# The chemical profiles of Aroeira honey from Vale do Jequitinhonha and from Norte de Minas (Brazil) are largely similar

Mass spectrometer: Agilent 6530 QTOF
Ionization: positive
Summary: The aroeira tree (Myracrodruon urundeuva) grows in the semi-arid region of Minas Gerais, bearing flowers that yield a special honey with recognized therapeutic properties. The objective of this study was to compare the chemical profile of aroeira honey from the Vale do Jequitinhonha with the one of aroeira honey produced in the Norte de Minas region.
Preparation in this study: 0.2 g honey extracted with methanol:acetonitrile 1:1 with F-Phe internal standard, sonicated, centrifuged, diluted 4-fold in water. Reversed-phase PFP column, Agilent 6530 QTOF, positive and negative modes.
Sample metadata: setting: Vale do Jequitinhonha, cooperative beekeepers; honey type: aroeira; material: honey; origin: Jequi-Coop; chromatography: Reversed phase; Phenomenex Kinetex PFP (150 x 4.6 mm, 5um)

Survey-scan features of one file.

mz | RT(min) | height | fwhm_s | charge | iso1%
152.904 | 1.17 | 2.8e3 | 2 | - | -
441.802 | 1.17 | 1.4e3 | 5 | - | -
108.912 | 1.17 | 1.2e3 | 2 | - | -
105.033 | 1.18 | 1.2e3 | 4 | - | -
141.003 | 1.18 | 1.0e3 | 8 | - | -
185.901 | 1.18 | 9.7e2 | 3 | - | -
203.052 | 1.19 | 3.6e3 | 6 | - | -
419.316 | 1.19 | 2.0e3 | 24 | - | -
392.287 | 1.19 | 1.9e3 | 42 | - | -
371.317 | 1.19 | 1.7e3 | 15 | - | -
331.320 | 1.19 | 1.4e3 | 26 | - | -
382.148 | 1.19 | 1.3e3 | 12 | - | -
165.903 | 1.19 | 1.2e3 | 7 | - | -
195.913 | 1.19 | 1.0e3 | 5 | - | -
127.039 | 1.22 | 2.1e3 | 17 | - | -
149.061 | 1.22 | 1.8e3 | 4 | - | -
110.070 | 1.22 | 1.7e3 | 7 | - | -
447.346 | 1.23 | 9.5e2 | 16 | - | -
234.151 | 1.24 | 9.8e2 | 5 | - | -
145.049 | 1.24 | 9.5e2 | 4 | - | -
167.034 | 1.25 | 2.8e3 | 14 | - | -
303.286 | 1.25 | 1.0e3 | 5 | - | -
129.055 | 1.26 | 1.5e3 | 19 | - | -
114.065 | 1.26 | 1.1e3 | 14 | - | -
122.097 | 1.27 | 3.3e3 | 3 | - | -
232.134 | 1.27 | 2.5e3 | 12 | - | -
109.944 | 1.27 | 1.9e3 | 3 | - | -
109.101 | 1.27 | 2.0e3 | 5 | - | -
297.242 | 1.27 | 1.6e3 | 9 | - | -
124.040 | 1.27 | 1.2e3 | 11 | - | -
123.116 | 1.27 | 9.5e2 | 14 | - | -
255.269 | 1.28 | 1.6e3 | 4 | - | -
273.222 | 1.28 | 1.2e3 | 8 | - | -
135.080 | 1.28 | 1.2e3 | 6 | - | -
271.205 | 1.28 | 1.2e3 | 14 | - | -
119.085 | 1.28 | 1.0e3 | 8 | - | -
105.035 | 1.29 | 1.3e3 | 7 | - | -
111.117 | 1.29 | 1.2e3 | 3 | - | -
142.906 | 1.29 | 1.0e3 | 21 | - | -
271.263 | 1.29 | 9.9e2 | 6 | - | -
